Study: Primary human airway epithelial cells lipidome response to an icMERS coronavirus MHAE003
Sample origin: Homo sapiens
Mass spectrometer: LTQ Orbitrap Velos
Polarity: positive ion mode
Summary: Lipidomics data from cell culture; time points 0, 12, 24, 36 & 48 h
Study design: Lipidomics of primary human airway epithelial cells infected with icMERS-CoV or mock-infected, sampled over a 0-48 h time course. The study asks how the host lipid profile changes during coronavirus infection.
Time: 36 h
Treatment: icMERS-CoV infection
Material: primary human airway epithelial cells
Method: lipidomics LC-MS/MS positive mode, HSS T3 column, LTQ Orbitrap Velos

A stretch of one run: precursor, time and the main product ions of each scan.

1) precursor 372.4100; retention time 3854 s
143.1741/29% 187.2192/24% 213.2364/94% 235.2632/13% 275.2794/11% 287.2318/68% 312.3473/40% 313.0157/13%
329.1946/32% 330.1878/100%

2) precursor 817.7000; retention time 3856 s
184.1791/100% 185.1598/28% 186.2140/10% 632.8308/21% 799.2692/4% 799.9612/37%

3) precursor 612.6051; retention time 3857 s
265.0357/100% 355.3353/6% 357.2829/8% 546.7944/4% 556.7189/3% 577.7445/3% 593.8961/10% 594.8458/55%
595.8023/20%

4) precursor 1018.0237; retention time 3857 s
415.4791/12% 417.4796/7% 430.3881/5% 433.4700/6% 457.4857/6% 496.7781/61% 522.7947/100% 751.6519/5%
936.0751/10% 1000.0892/16%

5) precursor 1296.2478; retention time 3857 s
467.7973/65% 497.8027/61% 499.0018/64% 605.6320/94% 756.1745/65% 776.2284/61% 1150.5741/61% 1210.4318/64%
1278.4305/83% 1279.2240/100%

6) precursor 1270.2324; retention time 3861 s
632.5393/46% 657.7666/44% 662.9573/84% 668.6370/51% 688.8036/41% 694.7217/79% 727.7948/67% 1005.1539/36%
1210.4053/49% 1254.2333/100%

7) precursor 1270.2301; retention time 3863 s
643.8964/49% 774.9615/28% 932.1686/43% 1122.1621/35% 1146.7179/28% 1196.3868/62% 1212.3892/55% 1238.1558/29%
1240.3667/43% 1252.4480/100%

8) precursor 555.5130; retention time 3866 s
145.1571/5% 173.1331/29% 201.2364/100% 202.2025/4% 243.2309/6% 536.7958/9% 537.7396/24% 538.6910/8%

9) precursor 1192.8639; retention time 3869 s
606.6030/18% 641.0028/34% 641.9286/19% 650.6999/18% 672.7714/19% 714.5973/21% 1029.0331/23% 1031.1256/29%
1133.8448/21% 1175.2863/100%

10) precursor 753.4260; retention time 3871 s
340.1592/19% 379.4528/100% 390.3984/5% 622.8446/5% 641.7352/4% 697.7278/51% 709.7771/4% 735.0399/7%
736.0046/38% 736.6384/33%

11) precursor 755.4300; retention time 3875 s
341.3041/12% 342.3119/14% 361.6683/39% 362.7114/22% 363.6884/22% 625.0370/11% 698.8477/16% 736.7552/24%
738.0925/65% 738.7411/100%

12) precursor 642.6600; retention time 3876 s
339.3814/22% 384.3838/26% 385.3871/65% 386.3899/39% 395.4436/34% 396.4476/27% 440.4461/31% 441.4496/100%
442.4525/90% 642.6629/35%

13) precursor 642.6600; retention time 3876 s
410.7037/9% 423.6550/5% 511.7506/4% 605.8594/3% 606.9151/4% 607.9086/9% 608.8602/12% 623.8748/84%
624.8444/100%

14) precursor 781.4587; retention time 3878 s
656.8778/100% 657.8914/67% 721.7957/33% 722.8370/22% 724.8810/23% 725.8335/21% 737.8868/28% 738.8199/16%
763.1278/53% 763.9766/42%

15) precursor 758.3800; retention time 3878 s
184.0731/100% 299.0611/3% 364.2601/3% 367.3203/9% 395.3516/15% 758.3822/42%

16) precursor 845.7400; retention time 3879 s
184.1159/100% 185.1093/23% 186.0323/7% 660.8962/19% 786.0682/4% 789.6144/3% 827.0753/7% 828.0200/27%

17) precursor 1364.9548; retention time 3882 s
535.6503/56% 743.7793/51% 967.3051/87% 1003.0709/81% 1018.8302/55% 1063.4086/57% 1253.5947/100% 1307.0729/84%
1333.6635/65% 1347.3848/98%

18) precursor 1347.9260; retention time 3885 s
743.7129/67% 815.8125/42% 840.0781/44% 986.0635/77% 1108.4783/58% 1236.5498/62% 1274.5668/63% 1288.6119/62%
1329.2396/87% 1330.3678/100%

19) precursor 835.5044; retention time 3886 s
146.9818/23% 184.0730/30% 252.2687/11% 264.2688/100% 265.2719/38% 292.3002/73% 293.3031/31% 310.3102/12%
652.5993/66% 748.4969/12%

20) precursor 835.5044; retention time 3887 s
654.9360/57% 655.9088/48% 656.9319/13% 672.9281/16% 673.9318/12% 748.8281/13% 776.8914/100% 779.9268/18%
817.0458/12% 818.0148/23%

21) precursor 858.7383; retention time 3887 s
184.0731/100% 185.0768/17% 186.0776/6% 771.4916/4%

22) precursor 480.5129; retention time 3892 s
462.6938/100%

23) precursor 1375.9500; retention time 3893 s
788.8284/47% 942.1350/40% 1062.2963/41% 1190.4386/46% 1263.2793/80% 1264.2496/64% 1265.6471/44% 1339.7120/42%
1345.5256/82% 1358.5369/100%

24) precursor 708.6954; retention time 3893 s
429.2542/8% 443.2705/10% 457.2863/9% 471.3016/11% 485.3177/13% 499.3335/7% 513.3488/9% 541.3796/35%
597.4426/100% 653.5045/25%

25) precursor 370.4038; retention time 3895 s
195.2301/6% 203.1935/13% 217.0913/48% 237.2138/4% 244.9825/8% 269.1060/6% 295.1754/12% 311.2162/9%
329.2462/41% 353.2946/100%

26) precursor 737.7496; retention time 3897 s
547.6360/11% 624.9678/14% 674.9292/13% 679.8934/18% 681.7526/93% 682.6846/10% 702.9686/31% 719.1034/12%
719.9412/100% 720.9446/26%

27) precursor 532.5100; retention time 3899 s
163.1456/80% 163.8024/12% 280.3512/11% 434.6807/10% 476.4953/25% 490.7134/11% 500.5898/25% 513.7355/12%
514.6846/100% 515.6747/30%

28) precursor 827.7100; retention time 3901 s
184.1195/70% 571.7357/13% 599.7634/18% 686.8712/36% 768.9266/14% 770.0465/11% 771.8141/12% 791.9130/11%
809.1798/16% 810.0632/100%

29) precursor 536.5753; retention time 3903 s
281.1298/21% 503.2351/35% 517.7904/22% 518.7273/88% 519.3798/100%

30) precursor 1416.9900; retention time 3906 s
661.9183/33% 822.5707/31% 823.7189/33% 825.7405/31% 843.6608/100% 871.6770/59% 872.9843/26% 990.2457/31%
1385.7955/30% 1399.0662/60%

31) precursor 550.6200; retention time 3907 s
452.6594/14% 531.7871/29% 532.7600/100% 533.7781/16%

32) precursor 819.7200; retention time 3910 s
184.1311/100% 185.0924/37% 186.0956/10% 634.8737/20% 759.9363/6% 763.6293/5% 801.2567/6% 801.9866/28%

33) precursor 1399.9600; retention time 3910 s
549.7107/28% 576.8271/34% 822.8086/60% 823.8450/100% 824.7269/47% 825.7405/35% 850.7850/90% 851.7278/89%
852.8588/63% 853.8402/39%

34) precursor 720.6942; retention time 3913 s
184.1342/24% 451.4391/9% 579.6936/13% 633.8373/8% 662.8774/24% 684.8333/10% 685.8933/11% 701.9011/16%
702.9310/100% 703.8370/32%

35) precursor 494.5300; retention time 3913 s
450.7336/78% 476.6919/100%

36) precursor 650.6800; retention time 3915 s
632.0396/6% 632.9052/100% 633.8754/6%

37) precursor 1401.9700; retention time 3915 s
354.7108/55% 717.8932/73% 785.8156/60% 823.6398/43% 867.7850/100% 1135.0708/62% 1174.2184/51% 1210.6461/50%
1290.5020/46% 1384.3610/57%

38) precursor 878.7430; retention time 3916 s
549.7758/46% 577.7770/20% 589.6748/18% 737.9683/25% 819.0327/34% 819.9099/56% 826.0156/33% 827.9557/52%
843.9575/85% 861.0385/100%

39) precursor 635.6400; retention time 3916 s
111.0685/38% 163.9638/40% 220.0582/39% 257.7749/38% 261.7270/34% 369.3933/41% 484.5843/39% 501.6022/35%
579.5242/100%

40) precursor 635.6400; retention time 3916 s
565.7902/9% 575.7619/11% 578.8456/16% 579.7239/61% 590.0394/12% 603.9582/8% 607.9565/10% 617.0316/15%
617.8521/100% 618.8847/47%

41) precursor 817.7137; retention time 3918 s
184.0988/100% 185.0383/14% 633.7573/12% 800.9689/16%

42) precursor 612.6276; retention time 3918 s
191.1723/27% 355.1751/35% 356.2351/32% 357.2551/58% 524.8429/14% 547.7630/32% 579.0782/13% 593.9675/27%
594.8133/100% 595.8043/28%

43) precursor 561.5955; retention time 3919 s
123.1050/4% 165.1800/5% 179.1951/4% 503.7108/7% 505.7064/5% 519.8156/5% 525.8024/9% 542.7914/11%
543.7358/100% 544.7436/7%

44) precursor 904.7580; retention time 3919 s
549.7273/12% 575.6384/32% 587.6904/14% 842.0298/14% 851.9752/25% 853.9802/100% 869.9362/79% 886.2771/14%
887.1383/62% 887.9816/16%

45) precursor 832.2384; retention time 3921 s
149.0448/32% 184.0732/25% 221.0841/37% 239.0946/25% 281.0510/27% 285.0095/27% 299.0616/50% 355.0697/100%
359.0284/28% 415.0362/23%

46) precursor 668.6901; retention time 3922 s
436.6587/8% 468.6510/9% 482.6904/21% 510.7316/4% 608.8659/6% 622.8690/8% 632.8710/5% 634.9192/5%
650.8952/100% 651.5658/6%

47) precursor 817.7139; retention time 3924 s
184.1478/100% 632.7650/11% 676.8345/6% 799.9268/17%

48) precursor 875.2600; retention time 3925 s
537.8211/17% 601.6584/60% 619.7065/16% 621.4702/16% 690.0038/45% 690.9884/31% 819.0054/17% 839.9205/45%
857.1488/100% 858.2830/57%

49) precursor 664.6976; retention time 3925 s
552.5304/9% 607.7895/11% 608.6061/75% 629.7657/10% 646.0475/8% 646.8991/100% 647.8306/15%

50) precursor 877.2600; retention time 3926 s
575.8390/15% 602.8953/18% 607.0486/11% 735.9968/21% 817.9957/12% 818.9692/100% 833.9395/20% 842.0232/13%
859.1498/31% 860.0979/31%

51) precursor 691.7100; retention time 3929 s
156.2035/12% 497.7672/11% 536.8409/26% 633.1765/14% 633.8314/84% 635.7598/54% 655.9591/12% 672.9964/30%
673.8787/100% 674.8596/35%

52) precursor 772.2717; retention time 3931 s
149.0449/57% 167.0555/22% 184.0733/29% 221.0843/100% 225.0429/84% 239.0948/64% 281.0512/26% 295.1031/34%
299.0618/50% 369.1220/14%

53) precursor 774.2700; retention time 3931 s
149.0448/56% 167.0554/25% 184.0732/100% 221.0841/88% 222.0847/21% 223.0804/22% 225.0428/68% 239.0947/54%
295.1029/22% 299.0616/36%

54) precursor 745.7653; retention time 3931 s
184.1728/14% 604.7853/78% 686.0605/7% 687.8785/9% 689.7423/12% 709.8833/11% 714.0049/8% 727.1254/7%
727.9761/100% 728.9204/13%

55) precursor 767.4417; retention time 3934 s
340.1335/18% 625.8768/9% 693.8279/9% 708.7987/10% 710.9407/20% 711.7598/87% 723.7809/10% 748.9490/38%
749.8850/100% 750.6682/53%

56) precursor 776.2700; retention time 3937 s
149.0448/89% 184.0733/100% 221.0841/98% 222.0847/40% 223.0806/62% 225.0428/84% 227.0389/49% 239.0947/52%
241.0915/41% 301.0590/48%

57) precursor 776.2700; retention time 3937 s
221.2298/43% 223.1880/45% 295.1558/30% 297.2232/45% 369.2463/24% 371.2711/66% 373.3065/30% 719.7502/42%
758.0881/35% 759.2615/100%

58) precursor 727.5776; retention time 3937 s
347.2601/10% 403.3340/20% 409.3784/3% 459.4115/19% 465.4582/5% 521.5753/7% 615.6027/6% 671.6632/100%
672.3704/4% 709.8656/5%

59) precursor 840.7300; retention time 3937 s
120.9655/3% 146.9816/12% 184.0730/100% 207.9980/9% 657.6320/25% 775.5413/5% 781.6290/10%

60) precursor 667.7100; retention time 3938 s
229.2118/6% 536.7783/22% 550.8425/12% 606.9086/18% 607.9130/23% 609.8490/5% 611.7437/10% 648.9916/16%
649.9273/100% 650.9026/30%
